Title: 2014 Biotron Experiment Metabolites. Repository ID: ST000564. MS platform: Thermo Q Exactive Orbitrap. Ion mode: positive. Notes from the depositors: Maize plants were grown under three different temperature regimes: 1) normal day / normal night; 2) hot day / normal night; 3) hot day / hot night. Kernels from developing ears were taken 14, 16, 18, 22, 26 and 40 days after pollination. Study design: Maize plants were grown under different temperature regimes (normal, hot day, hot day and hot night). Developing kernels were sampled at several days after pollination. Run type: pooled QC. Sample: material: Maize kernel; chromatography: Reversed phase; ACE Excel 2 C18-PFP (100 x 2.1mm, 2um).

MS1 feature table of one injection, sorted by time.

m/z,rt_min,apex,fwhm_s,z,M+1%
90.507,11.20,9.9e4,7,-,-
427.267,11.20,3.0e5,5,-,-
102.023,11.20,1.7e5,4,-,-
211.133,11.20,8.3e4,4,-,-
195.175,11.22,1.1e6,4,1,13
89.507,11.22,5.9e5,1,-,-
192.139,11.22,3.0e5,4,-,-
167.096,11.22,1.7e5,4,2,20
177.164,11.23,5.0e5,4,1,13
235.167,11.23,9.4e4,4,-,-
199.170,11.23,7.6e4,5,-,-
213.185,11.24,1.1e5,5,-,-
294.243,11.24,7.8e4,14,-,-
334.235,11.25,1.8e5,16,-,-
110.522,11.26,6.6e5,7,-,-
163.112,11.26,3.3e5,4,1,13
311.221,11.26,9.0e4,5,-,-
89.507,11.27,6.2e5,4,-,-
94.546,11.28,2.0e5,26,-,-
83.518,11.28,7.9e4,5,-,-
99.014,11.29,8.5e4,4,-,-
70.013,11.30,1.5e5,6,-,-
89.507,11.31,6.3e5,5,-,-
90.507,11.31,1.4e5,2,-,-
82.023,11.32,2.0e5,3,-,-
90.507,11.33,9.5e4,4,-,-
110.522,11.34,6.5e5,9,-,-
132.035,11.38,8.8e4,24,-,-
83.081,11.38,7.5e4,6,-,-
89.507,11.39,5.3e5,2,-,-
90.507,11.40,1.1e5,9,-,-
321.204,11.40,7.9e4,7,-,-
82.023,11.40,2.3e5,16,-,-
70.013,11.40,1.4e5,3,-,-
83.518,11.40,9.0e4,4,-,-
215.164,11.41,1.1e5,5,-,-
89.507,11.41,5.2e5,1,-,-
89.507,11.44,6.1e5,4,-,-
83.041,11.44,8.2e4,4,-,-
352.246,11.44,8.4e4,4,1,22
83.060,11.45,2.1e5,4,-,-
70.013,11.45,1.6e5,7,-,-
251.182,11.46,1.5e5,15,-,-
83.053,11.46,8.2e4,12,-,-
132.036,11.46,8.4e4,11,-,-
228.196,11.49,1.2e6,15,-,-
250.178,11.49,1.1e6,15,-,-
110.523,11.49,6.0e5,3,-,-
83.081,11.49,7.8e4,6,-,-
158.154,11.50,4.9e5,4,1,10
186.186,11.51,4.9e5,7,1,14
247.179,11.51,1.9e5,4,1,17
89.507,11.52,5.7e5,4,-,-
229.199,11.53,1.6e5,14,-,-
225.197,11.53,2.3e5,4,1,15
73.533,11.53,9.4e4,36,-,-
83.518,11.53,7.6e4,5,-,-
110.523,11.54,5.8e5,2,-,-
102.008,11.55,1.2e5,2,-,-
269.212,11.55,1.2e5,9,-,-
113.036,11.56,1.3e5,57,-,-
83.518,11.57,7.6e4,3,-,-
190.087,11.57,7.3e5,4,1,13
110.523,11.57,5.7e5,3,-,-
130.066,11.57,3.1e5,5,1,9
89.507,11.58,5.2e5,2,-,-
142.948,11.58,8.0e4,276,-,-
102.007,11.59,1.6e5,3,-,-
83.041,11.59,8.2e4,2,-,-
279.094,11.61,4.9e5,4,1,21
301.076,11.61,1.8e5,4,1,22
111.541,11.61,5.1e5,89,-,-
177.164,11.62,1.0e5,5,-,-
110.523,11.62,5.6e5,3,-,-
89.507,11.62,5.2e5,4,-,-
102.056,11.63,7.6e4,11,-,-
365.278,11.64,1.5e5,5,1,25
213.149,11.65,7.5e4,4,-,-
94.547,11.66,1.8e5,24,-,-
195.138,11.66,9.3e4,5,-,-
343.296,11.66,2.6e5,5,1,24
89.507,11.67,5.1e5,2,-,-
102.062,11.68,1.5e5,8,-,-
338.267,11.68,2.0e5,4,1,24
316.285,11.68,9.7e4,4,-,-
82.023,11.69,1.9e5,8,-,-
90.508,11.69,1.1e5,16,-,-
102.006,11.69,9.1e4,4,-,-
172.070,11.70,2.3e5,5,2,22
205.123,11.70,4.2e5,6,1,14
110.523,11.71,5.4e5,4,-,-
223.133,11.71,2.4e5,5,-,-
94.547,11.71,1.9e5,19,-,-
192.584,11.71,8.1e4,5,-,-
89.507,11.71,5.3e5,3,-,-
262.179,11.71,2.8e5,5,1,16
240.196,11.71,1.7e5,4,-,-
177.091,11.71,9.6e4,5,-,-
127.112,11.72,4.0e5,7,-,-
91.028,11.72,1.8e5,2,-,-
109.102,11.73,2.6e5,9,-,-
110.523,11.74,5.5e5,4,-,-
89.507,11.76,4.7e5,3,-,-
279.648,11.76,1.0e5,34,2,30
137.133,11.76,8.8e4,5,-,-
255.159,11.77,8.3e4,4,-,-
295.227,11.78,1.2e5,6,1,20
353.231,11.78,3.6e5,5,1,19
557.167,11.78,1.6e5,4,1,31
205.615,11.78,1.4e5,5,2,27
313.238,11.78,1.3e5,5,1,27
226.128,11.78,1.0e5,4,-,-
331.249,11.79,6.1e5,5,1,20
91.028,11.79,1.8e5,45,-,-
885.243,11.79,8.0e4,4,1,44
83.041,11.79,8.1e4,7,-,-
83.060,11.80,2.0e5,3,-,-
269.212,11.80,9.6e4,5,-,-
89.507,11.80,5.0e5,1,-,-
83.081,11.81,7.5e4,5,-,-
83.053,11.84,8.1e4,4,-,-
110.522,11.84,5.1e5,2,-,-
659.415,11.84,1.9e5,4,1,34
305.209,11.84,1.2e5,29,-,-
321.204,11.84,1.0e5,8,-,-
90.507,11.84,8.8e4,2,-,-
307.189,11.85,8.6e4,5,-,-
89.507,11.85,5.0e5,5,-,-
94.546,11.91,1.7e5,4,-,-
102.007,11.91,1.3e5,13,-,-
186.186,11.92,1.9e5,10,1,14
309.131,11.93,1.4e5,4,1,17
110.522,11.93,4.7e5,4,-,-
89.507,11.94,4.9e5,2,-,-
83.070,11.95,7.6e4,9,-,-
83.081,11.96,8.3e4,2,-,-
89.507,11.96,4.3e5,2,-,-
90.507,11.97,9.6e4,13,-,-
350.231,11.98,1.7e5,7,1,22
82.023,11.98,1.7e5,5,-,-
94.546,11.98,1.7e5,5,-,-
83.041,11.98,1.0e5,10,-,-
274.275,11.99,1.9e5,6,1,20
70.013,12.00,1.3e5,33,-,-
269.211,12.01,1.1e5,6,-,-
188.062,12.01,8.8e4,4,-,-
83.053,12.01,8.0e4,4,-,-
83.081,12.01,8.9e4,3,-,-
113.060,12.01,7.7e4,13,-,-
110.522,12.02,4.8e5,6,-,-
89.507,12.03,4.5e5,8,-,-
265.105,12.03,1.3e5,4,1,16
226.952,12.04,2.6e5,153,-,-
230.248,12.04,1.1e5,6,-,-
171.102,12.04,9.9e4,4,-,-
158.965,12.04,1.2e5,154,-,-
94.546,12.08,1.6e5,10,-,-
338.267,12.09,1.0e6,4,1,19
316.284,12.09,4.5e5,4,1,22
298.274,12.09,1.4e5,4,1,27
110.522,12.12,4.4e5,3,-,-
90.507,12.12,9.4e4,4,-,-
102.023,12.13,1.2e5,6,-,-
451.173,12.14,7.8e4,5,-,-
82.023,12.14,1.7e5,17,-,-
172.170,12.18,1.7e5,4,-,-
83.081,12.18,8.7e4,4,-,-
295.227,12.20,1.8e5,21,-,-
102.007,12.20,1.3e5,3,-,-
83.041,12.20,9.1e4,7,-,-
83.053,12.20,7.6e4,10,-,-
89.507,12.22,3.9e5,6,-,-
277.180,12.22,2.9e5,4,1,19
262.144,12.22,1.3e5,4,1,20
335.220,12.22,9.9e4,19,-,-
102.055,12.22,8.8e4,18,-,-
83.081,12.23,9.5e4,4,-,-
94.547,12.24,1.5e5,17,-,-
110.522,12.24,4.3e5,8,-,-
269.211,12.24,1.4e5,7,-,-
338.267,12.25,5.5e5,5,1,20
316.285,12.25,2.8e5,6,1,23
90.507,12.25,9.1e4,4,-,-
311.185,12.29,6.2e5,4,1,20
276.193,12.29,1.8e5,5,-,-
333.167,12.29,1.3e5,4,1,20
216.097,12.29,1.3e5,4,2,24
254.212,12.29,1.3e5,4,-,-
209.154,12.30,9.4e4,11,-,-
110.522,12.31,4.1e5,3,-,-
90.507,12.31,9.5e4,2,-,-
94.547,12.31,1.3e5,14,-,-
337.236,12.32,1.5e5,10,1,20
83.041,12.32,1.0e5,6,-,-
132.036,12.33,7.6e4,15,-,-
89.507,12.34,3.6e5,3,-,-
83.082,12.34,8.5e4,2,-,-
90.507,12.34,8.0e4,2,-,-
110.522,12.37,4.3e5,6,-,-
89.507,12.37,3.7e5,2,-,-
336.251,12.37,2.2e5,5,1,22
102.061,12.37,1.0e5,2,-,-
83.081,12.37,1.0e5,3,-,-
90.507,12.38,8.6e4,3,-,-
89.507,12.39,3.9e5,5,-,-
316.284,12.40,2.9e5,5,1,23
353.268,12.40,1.1e5,3,1,23
143.061,12.40,7.4e4,10,-,-
176.140,12.41,1.0e5,181,-,-
83.053,12.42,8.2e4,14,-,-
337.274,12.42,3.0e5,4,1,21
619.287,12.42,1.4e5,4,1,37
597.303,12.43,1.8e5,4,1,34
318.129,12.43,1.0e5,4,2,32
94.546,12.43,1.2e5,8,-,-
102.008,12.43,9.8e4,2,-,-
83.041,12.44,8.9e4,2,-,-
206.097,12.45,1.7e5,12,-,-
83.081,12.45,1.1e5,1,-,-
102.062,12.45,1.0e5,3,-,-
90.507,12.46,9.0e4,4,-,-
110.522,12.47,4.0e5,5,-,-
83.069,12.47,9.7e4,17,-,-
89.507,12.48,3.2e5,1,-,-
327.008,12.48,8.7e4,5,-,-
437.194,12.49,3.7e5,4,1,29
171.138,12.49,1.4e5,13,-,-
521.344,12.49,7.6e4,66,-,-
329.005,12.49,8.1e4,5,-,-
129.128,12.50,1.4e6,4,1,8
170.154,12.50,1.5e5,4,-,-
415.212,12.50,1.0e5,4,1,31
169.094,12.50,7.5e4,4,-,-
111.117,12.50,3.5e5,4,1,10
189.607,12.50,2.9e5,4,2,25
520.341,12.50,2.4e5,68,-,-
199.170,12.50,2.0e5,5,1,16
269.211,12.50,1.7e5,4,1,20
217.180,12.50,1.2e5,5,-,-
132.036,12.52,8.2e4,4,-,-
110.522,12.53,3.8e5,2,-,-
89.507,12.53,3.7e5,6,-,-
149.024,12.53,1.0e5,5,-,-
177.055,12.54,5.3e5,4,-,-
223.097,12.54,4.3e5,4,1,14
288.290,12.54,9.3e4,6,-,-
192.566,12.54,7.8e4,4,-,-
81.518,12.55,1.5e5,10,-,-
90.507,12.55,9.3e4,6,-,-
297.242,12.55,9.9e4,21,1,22
314.269,12.55,8.5e4,7,-,-
359.241,12.56,5.7e5,5,1,17
163.133,12.56,1.3e5,5,-,-
103.076,12.56,9.9e4,6,-,-
336.251,12.57,2.4e5,9,-,-
94.546,12.57,1.3e5,11,-,-
83.053,12.57,1.2e5,8,-,-
353.268,12.58,8.8e4,4,-,-
82.023,12.58,1.1e5,5,-,-
83.081,12.59,1.1e5,2,-,-
191.143,12.59,9.0e4,3,-,-
89.507,12.60,3.1e5,3,-,-
244.264,12.60,1.8e5,9,1,17
102.007,12.62,9.1e4,6,-,-
329.232,12.62,7.5e4,7,-,-
310.235,12.63,1.3e5,4,-,-
288.253,12.63,3.4e5,4,-,-
398.242,12.64,1.4e5,4,1,24
393.287,12.65,1.3e5,3,1,29
94.546,12.65,1.2e5,5,-,-
102.061,12.65,8.9e4,5,-,-
304.284,12.67,1.0e5,6,-,-
181.118,12.67,1.2e5,5,-,-
362.327,12.68,6.0e5,6,1,21
89.507,12.68,3.0e5,1,-,-
193.123,12.68,1.3e5,6,-,-
110.522,12.70,3.7e5,10,-,-
476.278,12.70,9.8e4,4,1,29
89.507,12.70,3.0e5,1,-,-
83.070,12.70,1.1e5,14,-,-
82.023,12.70,9.9e4,13,-,-
371.327,12.70,8.2e4,6,-,-
102.062,12.70,7.9e4,2,-,-
518.325,12.71,2.2e5,4,1,26
522.282,12.71,1.8e5,4,1,32
217.180,12.71,5.0e5,5,1,11
189.607,12.71,2.7e5,5,2,23
83.081,12.71,1.3e5,6,-,-
83.053,12.72,9.8e4,7,-,-
111.117,12.72,1.0e6,5,1,9
83.041,12.74,1.3e5,3,-,-
179.107,12.74,2.4e5,5,-,-
334.235,12.75,5.4e5,5,1,20
89.507,12.75,3.3e5,3,-,-
312.254,12.75,2.0e5,5,1,19
310.259,12.75,1.8e5,4,1,16
315.215,12.75,8.6e4,4,-,-
83.041,12.76,1.2e5,1,-,-
94.546,12.76,1.0e5,5,-,-
298.274,12.77,2.6e5,6,1,19
565.428,12.77,1.1e5,23,1,38
83.081,12.79,1.2e5,2,-,-
320.256,12.79,7.9e4,6,-,-
113.036,12.79,7.8e4,3,-,-
110.522,12.79,3.5e5,6,-,-
89.507,12.80,2.9e5,6,-,-
83.053,12.80,8.0e4,3,-,-
102.007,12.80,7.4e4,5,-,-
311.126,12.81,9.1e4,4,-,-
223.169,12.81,1.1e5,35,-,-
214.253,12.81,8.2e4,40,-,-
332.220,12.82,1.3e5,6,-,-
696.418,12.83,3.4e5,4,1,33
355.284,12.83,6.7e5,4,1,25
701.373,12.83,4.0e5,4,1,34
359.172,12.83,2.9e5,4,2,42
554.274,12.83,7.4e4,3,-,-
263.237,12.84,1.5e5,6,1,23
518.325,12.84,4.1e5,5,1,33
337.274,12.84,1.8e5,5,1,24
499.326,12.84,1.1e5,5,1,34
244.227,12.85,2.2e5,4,-,-
94.547,12.85,9.2e4,4,-,-
276.096,12.86,2.3e5,5,-,-
198.185,12.86,1.6e5,6,-,-
165.076,12.86,2.1e5,5,-,-
499.165,12.86,1.3e5,5,1,34
113.036,12.86,1.2e5,14,-,-
522.282,12.86,1.1e5,4,1,30
120.045,12.86,9.4e4,3,-,-
269.113,12.86,9.2e4,4,-,-
119.086,12.87,1.4e6,4,1,9
268.110,12.87,1.4e6,5,2,31
236.222,12.87,1.0e6,4,1,11
515.275,12.87,7.4e5,6,1,29
846.444,12.87,5.5e5,3,1,47
462.249,12.87,4.3e5,4,1,25
434.186,12.87,3.5e5,3,2,50
531.275,12.87,1.6e5,3,1,31
444.238,12.87,1.3e5,5,-,-
111.056,12.87,8.7e4,59,-,-
281.138,12.88,1.0e6,4,1,16
241.178,12.88,7.7e5,5,1,12
135.081,12.88,7.4e5,4,1,9
299.149,12.88,5.3e5,4,1,15
458.254,12.88,3.9e5,4,1,28
867.374,12.88,3.6e5,6,-,-
256.601,12.88,2.2e5,4,2,31
255.583,12.88,2.1e5,5,2,28
502.280,12.88,1.5e5,5,-,-
476.265,12.88,1.5e5,5,1,43
397.202,12.88,1.9e5,4,1,27
208.099,12.88,1.8e5,5,2,27
505.182,12.88,1.3e5,4,1,35
277.096,12.88,9.4e4,4,-,-
260.121,12.88,9.4e4,5,-,-
228.613,12.88,7.5e4,4,-,-
299.259,12.89,2.8e5,4,-,-
868.374,12.89,1.9e5,7,1,43
230.248,12.89,1.6e5,20,1,21
186.186,12.89,1.1e5,6,-,-
454.171,12.90,4.9e5,12,-,-
89.507,12.90,2.3e5,3,-,-
281.248,12.90,1.9e5,5,-,-
269.211,12.91,1.0e5,6,-,-
455.166,12.93,1.1e5,11,-,-
82.023,12.93,9.8e4,11,-,-
334.235,12.94,2.6e5,5,1,21
314.269,12.94,1.8e5,5,1,20
312.253,12.94,1.5e5,5,-,-
83.070,12.94,1.4e5,4,-,-
110.522,12.95,2.9e5,4,-,-
158.964,12.95,1.1e5,29,-,-
318.300,12.95,2.9e5,5,1,27
94.546,12.95,9.4e4,12,-,-
336.251,12.95,9.2e4,14,-,-
81.521,12.96,1.3e6,5,-,-
102.536,12.96,1.1e6,44,-,-
104.031,12.97,3.0e5,39,-,-
110.522,13.00,2.9e5,2,-,-
258.624,13.00,9.3e4,5,2,32
478.293,13.00,1.3e6,4,1,26
500.275,13.00,1.5e5,4,1,23
494.324,13.00,9.2e4,7,1,35
554.274,13.00,8.7e4,7,1,43
83.081,13.01,1.4e5,2,-,-
81.521,13.02,1.2e6,2,-,-
359.171,13.02,1.6e5,4,2,47
263.237,13.02,1.3e5,5,1,23
701.373,13.03,3.3e5,4,1,36
355.284,13.03,4.4e5,4,1,23
696.418,13.03,2.5e5,5,1,45
231.159,13.04,1.5e5,4,1,17
90.527,13.04,1.1e6,7,-,-
337.273,13.04,2.4e5,6,1,27
83.041,13.04,1.3e5,3,-,-
413.279,13.04,1.1e5,60,-,-
110.522,13.05,3.3e5,3,-,-
531.269,13.05,1.1e5,5,1,26
509.288,13.06,1.5e5,6,1,33
